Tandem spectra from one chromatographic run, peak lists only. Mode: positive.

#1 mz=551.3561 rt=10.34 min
Big peaks (above 33% of base peak): [551.355]
Mid-size peaks (8-33%): [134.999, 140.068, 151.112, 171.055, 179.992, 186.925, 193.072, 199.985, 304.903, 308.874, 329.097, 391.319, 473.576, 484.005, 490.061, 508.735, 521.136]

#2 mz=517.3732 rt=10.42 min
Big peaks (above 33% of base peak): [517.370]
Mid-size peaks (8-33%): [156.139, 261.111, 314.126, 329.245, 335.310, 398.776, 413.490, 431.286, 432.237, 434.325, 445.262, 457.321, 459.072, 467.274, 473.333, 473.849, 511.527]

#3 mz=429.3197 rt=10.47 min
Big peaks (above 33% of base peak): [429.314]
Mid-size peaks (8-33%): [172.944, 221.968, 230.834, 311.296, 327.935, 365.166, 368.911, 386.981, 389.185, 395.001, 395.900, 407.804, 411.276, 415.054, 417.787, 426.825, 427.253]

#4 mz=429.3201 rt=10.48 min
Big peaks (above 33% of base peak): [311.294, 429.316]
Mid-size peaks (8-33%): [123.117, 141.014, 262.899, 327.405, 400.845, 427.364]
Small peaks (below 8%): [269.229, 275.889, 284.930, 325.277, 331.871, 357.239, 383.041, 407.213, 420.851, 426.813]

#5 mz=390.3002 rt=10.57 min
Big peaks (above 33% of base peak): [390.298]
Mid-size peaks (8-33%): [124.996, 149.025, 158.932, 198.099, 200.954, 214.917, 258.948, 274.110, 277.942, 304.004, 327.881, 344.900, 349.011, 351.238, 360.005, 368.112, 388.306]

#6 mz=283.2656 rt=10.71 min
Big peaks (above 33% of base peak): [283.265]
Mid-size peaks (8-33%): [98.061, 103.056, 165.159, 176.972, 182.148, 183.116, 190.012, 198.976, 211.943, 263.930, 264.978, 265.224, 268.297, 280.943]

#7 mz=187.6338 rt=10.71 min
Big peaks (above 33% of base peak): [97.992, 99.955, 115.957, 118.948, 118.968, 119.076, 128.952, 134.100, 139.015, 140.141, 145.932, 149.120, 170.120]
Mid-size peaks (8-33%): [117.934, 137.137, 148.116, 150.123, 162.908]

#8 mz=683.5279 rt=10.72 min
Big peaks (above 33% of base peak): [338.237, 356.246, 384.242, 683.522]
Mid-size peaks (8-33%): [308.224, 322.270, 326.234, 339.237, 344.246, 357.251, 382.223, 383.227, 385.244, 386.240, 402.247, 637.520, 638.520]
Small peaks (below 8%): [639.514]

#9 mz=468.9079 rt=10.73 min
Big peaks (above 33% of base peak): [319.263, 468.904]
Mid-size peaks (8-33%): [282.279, 319.762, 326.238, 328.269, 338.236, 339.240, 344.245, 356.246]
Small peaks (below 8%): [173.077, 238.250, 300.294, 308.228, 324.213, 327.240, 328.771, 357.248]

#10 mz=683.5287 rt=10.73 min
Big peaks (above 33% of base peak): [338.237, 356.248, 384.243, 683.521]
Mid-size peaks (8-33%): [322.269, 326.237, 339.237, 342.242, 344.249, 357.242, 374.263, 382.223, 385.241, 386.245, 402.254, 403.258, 637.520, 638.525]

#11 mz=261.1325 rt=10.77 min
Big peaks (above 33% of base peak): [261.130]
Mid-size peaks (8-33%): [153.009, 259.281]
Small peaks (below 8%): [157.033, 160.075, 177.937, 184.936, 186.919, 219.997, 224.787, 259.079, 259.121]

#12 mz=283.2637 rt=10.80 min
Big peaks (above 33% of base peak): [95.087, 108.088, 131.006, 131.085, 135.115, 156.891, 185.104, 198.219, 199.971, 217.105, 225.113, 259.019, 264.201, 264.243, 266.120, 267.101, 268.293, 283.259]

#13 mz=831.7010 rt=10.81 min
Big peaks (above 33% of base peak): [184.073]
Mid-size peaks (8-33%): [185.077, 191.191, 349.912, 420.876, 424.891, 434.155, 474.902, 475.318, 497.127, 533.935, 604.565, 635.330, 671.630, 690.645, 792.690, 829.724, 831.695]

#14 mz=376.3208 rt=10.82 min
Big peaks (above 33% of base peak): [376.317]
Mid-size peaks (8-33%): [101.948, 195.080, 226.183, 274.173, 293.857, 296.970, 309.995, 311.166, 327.107, 329.025, 331.205, 344.900, 346.710, 374.124]
Small peaks (below 8%): [225.116, 287.884, 314.119]

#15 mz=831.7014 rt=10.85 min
Big peaks (above 33% of base peak): [184.072]
Mid-size peaks (8-33%): [125.001, 185.078, 293.977, 345.185, 366.876, 376.312, 399.185, 426.928, 465.134, 485.241, 557.030, 650.602, 651.575, 691.901, 749.549, 789.902, 829.752]

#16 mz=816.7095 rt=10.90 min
Big peaks (above 33% of base peak): [184.074, 813.677]
Mid-size peaks (8-33%): [124.996, 150.123, 186.083, 207.978, 247.244, 265.289, 340.894, 356.979, 378.134, 410.912, 426.201, 520.310, 656.593, 656.641, 719.272, 814.685]

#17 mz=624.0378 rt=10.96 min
Big peaks (above 33% of base peak): [622.030]
Mid-size peaks (8-33%): [540.003]
Small peaks (below 8%): [413.975, 475.996, 477.987, 558.015]

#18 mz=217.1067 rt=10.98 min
Big peaks (above 33% of base peak): [217.104]
Mid-size peaks (8-33%): [116.053, 151.007, 154.025, 164.038, 174.106, 203.068]
Small peaks (below 8%): [131.003, 132.903, 177.117, 188.927, 192.915, 193.969]

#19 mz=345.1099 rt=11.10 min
Big peaks (above 33% of base peak): [345.107]
Mid-size peaks (8-33%): [156.137]
Small peaks (below 8%): [105.038, 124.999, 141.068, 157.142, 166.170, 184.072, 185.080, 248.968, 265.279, 266.906, 287.303, 290.069, 301.200, 312.231, 313.903, 330.173]

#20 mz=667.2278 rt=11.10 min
Big peaks (above 33% of base peak): [345.107]
Mid-size peaks (8-33%): [156.138, 346.108, 347.103]

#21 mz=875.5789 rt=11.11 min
Big peaks (above 33% of base peak): [345.106]
Mid-size peaks (8-33%): [324.954, 346.110, 349.104, 368.960, 468.944, 472.887, 484.964, 554.449, 556.274, 556.823, 678.808, 749.886, 783.343, 783.855, 816.249, 827.884, 858.966]

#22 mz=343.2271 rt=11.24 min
Big peaks (above 33% of base peak): [343.225]
Mid-size peaks (8-33%): [163.076, 184.072, 250.253]
Small peaks (below 8%): [115.041, 136.927, 145.101, 180.962, 230.942, 233.858, 239.236, 250.216, 251.259, 257.257, 273.182, 277.080, 281.180, 315.934]

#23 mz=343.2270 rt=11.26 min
Big peaks (above 33% of base peak): [343.224]
Mid-size peaks (8-33%): [184.074]
Small peaks (below 8%): [143.996, 163.913, 164.020, 166.009, 212.128, 250.252, 251.278, 256.262, 257.193, 283.199, 289.151, 301.183, 301.210, 314.951, 336.287, 341.269]

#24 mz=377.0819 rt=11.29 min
Big peaks (above 33% of base peak): [377.077]
Mid-size peaks (8-33%): [97.992, 135.004, 156.137, 172.116, 184.076, 217.085, 218.912, 226.965, 251.013, 337.881, 353.169, 354.168, 365.273, 374.298, 375.304]
Small peaks (below 8%): [197.008, 311.949]

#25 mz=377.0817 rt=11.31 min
Big peaks (above 33% of base peak): [377.077]
Mid-size peaks (8-33%): [264.269, 374.300, 375.301]
Small peaks (below 8%): [108.076, 156.143, 172.114, 182.984, 198.110, 228.915, 243.078, 285.182, 306.128, 311.960, 331.248, 336.010, 336.233, 369.037]

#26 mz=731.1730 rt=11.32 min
Big peaks (above 33% of base peak): [377.078, 378.082]
Mid-size peaks (8-33%): [184.074, 374.304, 379.065, 589.551, 590.546, 591.571, 591.611, 592.573]
Small peaks (below 8%): [111.116, 302.150, 308.284, 308.993, 376.296, 448.962, 575.824, 693.980]

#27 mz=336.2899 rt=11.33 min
Big peaks (above 33% of base peak): [336.285]
Mid-size peaks (8-33%): [278.247]
Small peaks (below 8%): [144.864, 184.073, 208.090, 256.262, 264.958, 275.195, 281.073, 288.157, 289.199, 293.193, 294.184, 303.297, 308.126, 312.234, 333.276, 334.281]

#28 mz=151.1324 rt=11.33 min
Big peaks (above 33% of base peak): [135.104]
Mid-size peaks (8-33%): [120.080, 134.097, 136.107, 151.131]

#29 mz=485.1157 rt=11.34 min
Big peaks (above 33% of base peak): [485.112]
Mid-size peaks (8-33%): [116.057, 173.079, 210.944, 247.829, 280.923, 289.019, 329.180, 335.266, 335.919, 380.898, 395.745, 416.722, 441.291, 447.353, 481.303, 482.557, 483.315]

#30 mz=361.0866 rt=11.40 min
Big peaks (above 33% of base peak): [172.116]
Mid-size peaks (8-33%): [116.052, 173.120, 184.075, 361.083]
Small peaks (below 8%): [117.046, 118.051, 120.962, 121.067, 185.079, 192.989, 254.240, 264.269, 278.291, 279.287, 309.126, 312.206, 345.203]

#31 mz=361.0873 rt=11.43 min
Big peaks (above 33% of base peak): [172.116]
Mid-size peaks (8-33%): [116.053, 361.084]
Small peaks (below 8%): [173.120, 174.112, 264.267]

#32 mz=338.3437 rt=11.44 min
Big peaks (above 33% of base peak): [116.053, 172.115]
Mid-size peaks (8-33%): [173.119, 184.078]
Small peaks (below 8%): [116.081, 174.110, 211.109, 252.257]

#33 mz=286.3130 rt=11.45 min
Big peaks (above 33% of base peak): [286.310]
Mid-size peaks (8-33%): [269.244]
Small peaks (below 8%): [96.998, 125.007, 147.119, 167.974, 171.114, 173.133, 186.139, 192.931, 201.138, 227.184, 234.897, 247.078, 268.300, 269.224, 269.311, 269.948]

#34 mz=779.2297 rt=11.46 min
Big peaks (above 33% of base peak): [172.116, 439.133, 441.130]
Mid-size peaks (8-33%): [116.052, 118.049, 167.976, 184.073, 287.026, 361.084, 376.989, 397.835, 440.129, 442.129, 472.814, 503.287, 522.596, 542.930, 692.801]

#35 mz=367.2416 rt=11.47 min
Big peaks (above 33% of base peak): [367.238]
Small peaks (below 8%): [116.055, 156.137, 157.143, 160.917, 161.888, 172.116, 180.142, 212.108, 233.232, 245.046, 305.282, 309.921, 321.127, 327.002, 329.248, 336.988, 365.134]

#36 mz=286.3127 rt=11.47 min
Big peaks (above 33% of base peak): [286.309]
Mid-size peaks (8-33%): [284.286]
Small peaks (below 8%): [107.093, 111.118, 127.966, 132.882, 163.111, 188.979, 201.163, 210.116, 210.806, 220.943, 225.157, 227.256, 227.967, 231.175, 268.299, 269.219]

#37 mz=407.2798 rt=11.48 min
Big peaks (above 33% of base peak): [184.071, 264.266, 367.239, 407.274]
Mid-size peaks (8-33%): [124.998, 136.935, 162.949, 195.096, 198.959, 266.902, 326.204, 333.261, 342.266, 363.294, 364.270, 364.759, 373.262, 385.905]

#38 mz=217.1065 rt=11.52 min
Big peaks (above 33% of base peak): [217.104]
Mid-size peaks (8-33%): [169.103, 207.075, 215.121]
Small peaks (below 8%): [133.928, 153.049, 203.150, 215.250]

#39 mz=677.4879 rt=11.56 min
Big peaks (above 33% of base peak): [677.480]
Mid-size peaks (8-33%): [172.113, 252.886, 282.105, 336.945, 382.909, 447.273, 466.981, 526.086, 535.524, 565.739, 606.867, 630.817, 652.072, 653.908, 675.390, 675.467, 675.547]

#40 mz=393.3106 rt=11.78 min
Big peaks (above 33% of base peak): [393.306]
Mid-size peaks (8-33%): [133.084, 184.076, 209.099, 226.216, 227.220, 237.166, 246.918, 327.211, 340.365, 343.195, 346.210, 348.004, 370.682, 379.765, 385.831, 391.294, 391.327]

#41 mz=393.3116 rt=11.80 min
Big peaks (above 33% of base peak): [393.308]
Mid-size peaks (8-33%): [148.931, 226.214]
Small peaks (below 8%): [124.996, 147.040, 184.068, 189.889, 227.217, 236.238, 246.909, 295.932, 307.938, 327.852, 329.208, 335.095, 350.217, 350.276, 390.293]

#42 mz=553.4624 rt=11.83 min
Big peaks (above 33% of base peak): [553.456]
Mid-size peaks (8-33%): [173.078, 226.959, 247.009, 260.003, 265.069, 291.229, 332.833, 333.905, 337.277, 366.304, 385.761, 435.333, 502.881, 526.319, 528.943, 546.005, 550.620]

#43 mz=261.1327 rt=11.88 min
Big peaks (above 33% of base peak): [261.130]
Mid-size peaks (8-33%): [259.280]
Small peaks (below 8%): [105.072, 128.988, 149.134, 165.158, 175.155, 178.106, 179.861, 181.235, 198.959, 245.220, 247.237, 255.135, 259.021, 259.121, 259.236]

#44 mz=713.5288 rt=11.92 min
Big peaks (above 33% of base peak): [399.242, 417.253]
Mid-size peaks (8-33%): [172.114, 381.229, 399.191, 400.245]
Small peaks (below 8%): [321.208, 337.271, 339.219, 357.231, 382.234, 400.198, 401.244, 418.257]

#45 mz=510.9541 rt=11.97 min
Big peaks (above 33% of base peak): [510.950]
Mid-size peaks (8-33%): [266.291, 310.310, 347.294, 347.799, 356.298, 366.270, 367.272, 384.278]
Small peaks (below 8%): [311.309, 328.318, 336.262, 348.295, 354.270, 355.272, 356.803, 367.809, 385.281]

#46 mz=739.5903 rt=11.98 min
Big peaks (above 33% of base peak): [366.267, 384.276, 739.582]
Mid-size peaks (8-33%): [177.056, 283.269, 350.307, 354.267, 367.267, 370.265, 372.270, 385.284, 407.282, 409.272, 412.269, 413.277, 414.279, 431.288, 693.577]

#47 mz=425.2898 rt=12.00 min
Big peaks (above 33% of base peak): [425.285]
Mid-size peaks (8-33%): [350.304]
Small peaks (below 8%): [124.987, 135.075, 149.142, 260.070, 267.254, 305.150, 339.210, 351.305, 360.167, 367.192, 383.848, 385.769, 421.007, 423.280, 423.383, 423.768]

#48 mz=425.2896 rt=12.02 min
Big peaks (above 33% of base peak): [425.289]
Mid-size peaks (8-33%): [158.957, 172.121, 184.071, 201.031, 296.254, 310.296, 312.280, 330.904, 350.303, 369.211, 380.161, 382.162, 387.216, 403.219, 422.362, 423.293, 423.784]

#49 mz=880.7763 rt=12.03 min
Big peaks (above 33% of base peak): [350.301, 553.460, 554.460]
Mid-size peaks (8-33%): [351.305, 555.472]
Small peaks (below 8%): [135.008, 146.980, 226.952, 288.927, 404.920, 495.336, 495.872, 496.870, 514.872, 552.409, 555.281, 555.331, 877.485]

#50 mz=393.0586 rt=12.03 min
Big peaks (above 33% of base peak): [172.115, 350.299, 393.057]
Mid-size peaks (8-33%): [116.052, 121.111, 149.023, 188.974, 190.971, 204.089, 217.041, 246.140, 324.893, 336.766, 349.004, 350.996, 351.309, 369.205, 391.316]

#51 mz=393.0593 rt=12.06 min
Big peaks (above 33% of base peak): [172.115]
Mid-size peaks (8-33%): [116.052, 173.121, 188.966, 204.088, 350.295]
Small peaks (below 8%): [107.970, 117.059, 174.110, 184.076, 196.146, 205.086, 285.959, 327.931, 348.818, 352.276, 391.024, 391.221]

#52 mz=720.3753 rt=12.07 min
Big peaks (above 33% of base peak): [172.115, 184.073, 393.056]
Mid-size peaks (8-33%): [116.053, 350.302, 394.058, 395.052]
Small peaks (below 8%): [173.116, 174.109, 188.965, 204.088, 351.304, 396.047]

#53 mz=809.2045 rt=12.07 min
Big peaks (above 33% of base peak): [172.115, 184.073, 439.132, 441.129]
Mid-size peaks (8-33%): [116.053, 383.060, 432.995, 433.997, 434.993, 435.998, 436.990, 440.134, 473.104]
Small peaks (below 8%): [118.048, 173.119, 382.062, 442.129, 471.104]

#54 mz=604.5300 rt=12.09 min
Big peaks (above 33% of base peak): [604.529]
Mid-size peaks (8-33%): [99.045, 135.002, 186.126, 204.087, 249.160, 323.260, 360.961, 396.327, 404.924, 459.255, 463.359, 509.180, 561.544, 601.479, 602.507]
Small peaks (below 8%): [179.184, 184.075]

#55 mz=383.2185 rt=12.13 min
Big peaks (above 33% of base peak): [172.116, 383.216]
Mid-size peaks (8-33%): [116.054]
Small peaks (below 8%): [117.053, 118.049, 156.137, 173.116, 174.117, 175.092, 185.076, 205.138, 222.193, 226.917, 325.130, 325.198, 364.334, 381.296]

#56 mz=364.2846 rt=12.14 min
Big peaks (above 33% of base peak): [364.283]
Mid-size peaks (8-33%): [109.105, 143.993, 156.089, 156.139, 172.113, 173.119, 174.111, 226.958, 233.073, 351.719]
Small peaks (below 8%): [116.085, 147.115, 158.962, 184.890, 341.126, 362.236, 362.331]

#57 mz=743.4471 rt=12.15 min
Big peaks (above 33% of base peak): [172.115, 383.217]
Mid-size peaks (8-33%): [116.051, 384.217, 385.211]
Small peaks (below 8%): [386.209]

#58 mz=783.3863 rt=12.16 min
Big peaks (above 33% of base peak): [156.139, 184.074, 423.155, 783.382]
Mid-size peaks (8-33%): [116.055, 146.979, 157.139, 172.118, 185.077, 220.068, 252.270, 254.075, 352.112, 383.221, 424.165, 425.159, 439.127, 579.527]

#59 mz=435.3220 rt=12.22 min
Big peaks (above 33% of base peak): [435.319]
Mid-size peaks (8-33%): [107.095, 133.098, 145.101, 157.096, 172.110, 222.151, 264.185, 264.266, 290.184, 305.143, 313.209, 372.271, 396.391, 407.230, 418.304, 433.388]
Small peaks (below 8%): [253.152]

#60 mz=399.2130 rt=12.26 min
Big peaks (above 33% of base peak): [399.211]
Mid-size peaks (8-33%): [172.115]
Small peaks (below 8%): [107.083, 116.053, 134.999, 156.138, 160.091, 161.095, 173.119, 223.125, 264.273, 308.979, 358.990, 365.148, 366.163, 368.009, 368.991, 397.226]

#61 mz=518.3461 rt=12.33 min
Big peaks (above 33% of base peak): [475.327, 479.183, 499.829, 515.383, 518.340]
Mid-size peaks (8-33%): [132.990, 135.004, 244.983, 250.087, 312.966, 380.949, 441.345, 448.912, 478.334, 511.212, 516.348, 516.396, 516.454]

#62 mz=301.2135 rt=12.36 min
Big peaks (above 33% of base peak): [257.247, 301.212]
Mid-size peaks (8-33%): [98.105, 112.076, 133.107, 165.981, 200.171, 202.184, 211.089, 222.230, 240.242, 250.141, 258.251, 258.282, 260.263, 276.271, 282.279, 283.186]

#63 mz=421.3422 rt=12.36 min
Big peaks (above 33% of base peak): [421.340]
Mid-size peaks (8-33%): [183.113, 295.195, 313.205, 352.291, 419.287]
Small peaks (below 8%): [109.946, 144.077, 149.023, 175.139, 293.172, 304.754, 317.127, 331.217, 345.225, 359.231, 368.131, 419.163]

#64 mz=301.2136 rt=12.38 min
Big peaks (above 33% of base peak): [301.209]
Mid-size peaks (8-33%): [109.102, 238.221, 241.238, 258.246, 259.254, 263.193]
Small peaks (below 8%): [172.105, 205.126, 240.236, 257.246, 257.790, 258.279, 266.201, 276.266, 282.272, 284.107, 298.154]

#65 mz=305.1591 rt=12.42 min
Big peaks (above 33% of base peak): [305.157]
Mid-size peaks (8-33%): [171.138, 184.887, 195.992, 198.079, 204.998, 222.906, 275.156]
Small peaks (below 8%): [109.100, 285.031, 287.229]

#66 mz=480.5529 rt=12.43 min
Big peaks (above 33% of base peak): [439.133, 440.134, 441.131]
Mid-size peaks (8-33%): [116.053, 140.147, 172.116, 204.087, 442.136, 443.132, 480.549]
Small peaks (below 8%): [126.132, 210.125, 236.038, 287.020, 288.029, 439.053, 478.337, 478.429]

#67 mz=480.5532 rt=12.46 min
Big peaks (above 33% of base peak): [439.133, 441.130]
Mid-size peaks (8-33%): [116.053, 172.115, 440.133, 442.130, 443.131, 480.552]
Small peaks (below 8%): [112.114, 117.059, 140.144, 164.017, 234.039, 285.021, 287.024, 302.832, 418.365, 454.198]

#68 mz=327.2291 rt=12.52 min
Big peaks (above 33% of base peak): [327.226]
Mid-size peaks (8-33%): [98.067, 159.042, 177.110, 181.156, 271.087, 283.266, 284.124, 285.293, 322.177, 325.267]
Small peaks (below 8%): [93.070, 217.208, 266.249, 284.271, 286.312, 303.304]

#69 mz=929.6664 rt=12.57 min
Big peaks (above 33% of base peak): [172.115, 399.193]
Mid-size peaks (8-33%): [116.052, 173.118, 174.107, 400.198, 401.186, 553.462]
Small peaks (below 8%): [263.135, 269.141, 306.972, 399.300, 402.188, 487.330, 550.612, 793.593, 795.573, 927.712]

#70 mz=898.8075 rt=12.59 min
Big peaks (above 33% of base peak): [522.596, 523.600]
Mid-size peaks (8-33%): [524.602]
Small peaks (below 8%): [523.297, 833.660]

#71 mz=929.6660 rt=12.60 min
Big peaks (above 33% of base peak): [172.115, 399.193]
Mid-size peaks (8-33%): [116.053, 146.980, 173.118, 174.114, 400.197, 401.187, 553.459]
Small peaks (below 8%): [118.049, 270.986, 315.928, 398.705, 440.151, 543.437, 554.469, 649.525, 725.562]

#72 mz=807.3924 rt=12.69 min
Big peaks (above 33% of base peak): [184.075, 415.188]
Mid-size peaks (8-33%): [172.115, 416.191, 417.186, 447.355, 448.363]
Small peaks (below 8%): [116.054, 146.982, 173.117, 185.075, 418.186, 521.266, 605.557, 627.523, 751.537, 803.663, 804.653]

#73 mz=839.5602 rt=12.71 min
Big peaks (above 33% of base peak): [184.073, 415.186, 447.353, 448.361]
Mid-size peaks (8-33%): [146.983, 172.114, 416.188, 417.187, 454.898, 652.599, 656.569, 835.654, 836.662, 837.678]
Small peaks (below 8%): [124.999, 185.077, 449.360, 653.587]

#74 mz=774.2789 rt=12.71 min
Big peaks (above 33% of base peak): [172.117, 184.073, 447.354, 455.129, 456.126, 457.124]
Mid-size peaks (8-33%): [116.053, 156.142, 208.080, 285.019, 286.035, 352.105, 415.200, 458.127, 471.109, 472.100, 725.552, 774.270]

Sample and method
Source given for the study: mixed oral bacterial isolates
MS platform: maXis
Sample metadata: material: biofilm extract
Data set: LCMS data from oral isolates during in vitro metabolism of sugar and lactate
